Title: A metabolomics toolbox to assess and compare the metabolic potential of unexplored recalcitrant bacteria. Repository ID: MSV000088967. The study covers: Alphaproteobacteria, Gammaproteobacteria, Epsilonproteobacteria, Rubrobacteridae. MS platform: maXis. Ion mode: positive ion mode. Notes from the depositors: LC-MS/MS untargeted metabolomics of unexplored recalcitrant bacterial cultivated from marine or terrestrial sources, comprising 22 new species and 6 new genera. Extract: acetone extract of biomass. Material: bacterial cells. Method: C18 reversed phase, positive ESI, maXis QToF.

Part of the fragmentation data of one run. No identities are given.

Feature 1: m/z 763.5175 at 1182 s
m/e	RA
763.5178	100
226.9519	3

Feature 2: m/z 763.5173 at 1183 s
m/e	RA
763.5165	100
226.9526	3
90.9763	2

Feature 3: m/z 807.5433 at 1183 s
m/e	RA
807.5435	100
226.9508	2

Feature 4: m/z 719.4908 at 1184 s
m/e	RA
719.4900	100
226.9509	3

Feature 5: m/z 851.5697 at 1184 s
m/e	RA
851.5697	100
226.9518	2

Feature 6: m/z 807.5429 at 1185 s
m/e	RA
807.5433	100
226.9525	2

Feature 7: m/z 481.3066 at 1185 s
m/e	RA
481.3068	100
283.2630	5

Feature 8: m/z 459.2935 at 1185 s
m/e	RA
459.2928	100
457.3510	6
283.2638	4
256.9627	2

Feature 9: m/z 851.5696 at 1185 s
m/e	RA
851.5690	100
226.9514	2

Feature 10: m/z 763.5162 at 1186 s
m/e	RA
763.5175	100
226.9509	2
90.9764	2

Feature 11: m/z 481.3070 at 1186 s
m/e	RA
481.3057	100
283.2633	6
284.2659	2
283.1742	2

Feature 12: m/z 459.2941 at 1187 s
m/e	RA
459.2927	100
457.3500	5
283.2626	5
256.9623	4

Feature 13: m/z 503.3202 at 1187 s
m/e	RA
503.3193	100
283.2634	8
501.3763	4
284.2661	3

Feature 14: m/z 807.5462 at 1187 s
m/e	RA
807.5444	100
226.9527	2

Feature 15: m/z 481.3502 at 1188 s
m/e	RA
481.3500	100
283.2622	3

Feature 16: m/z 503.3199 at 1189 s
m/e	RA
503.3189	100
501.3761	7
283.2639	7
309.2791	3

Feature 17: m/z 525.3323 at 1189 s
m/e	RA
525.3322	100
283.2632	6
284.2679	4
327.2013	3

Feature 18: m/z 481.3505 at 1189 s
m/e	RA
481.3500	100
283.2633	2
89.0601	1

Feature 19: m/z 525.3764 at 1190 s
m/e	RA
525.3760	100
283.2654	1

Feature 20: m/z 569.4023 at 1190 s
m/e	RA
569.4021	100
226.9516	15
90.9771	3

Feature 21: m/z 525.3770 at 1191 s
m/e	RA
525.3765	100
525.3321	10
525.8334	6

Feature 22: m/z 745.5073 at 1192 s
m/e	RA
745.5063	100
226.9519	1

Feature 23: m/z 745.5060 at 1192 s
m/e	RA
745.5060	100

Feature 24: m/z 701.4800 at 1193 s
m/e	RA
701.4801	100
226.9514	3
90.9765	1

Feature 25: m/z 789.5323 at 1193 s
m/e	RA
789.5328	100
507.2772	1
579.2997	1

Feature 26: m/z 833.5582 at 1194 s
m/e	RA
833.5599	100
551.3028	1

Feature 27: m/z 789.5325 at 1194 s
m/e	RA
789.5315	100
507.2762	1

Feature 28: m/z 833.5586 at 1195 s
m/e	RA
833.5580	100
551.3015	1
623.3234	1

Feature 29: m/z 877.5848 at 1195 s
m/e	RA
877.5840	100
595.3287	1
667.3489	1

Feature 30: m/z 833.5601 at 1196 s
m/e	RA
833.5590	100
551.3031	1
623.3239	1
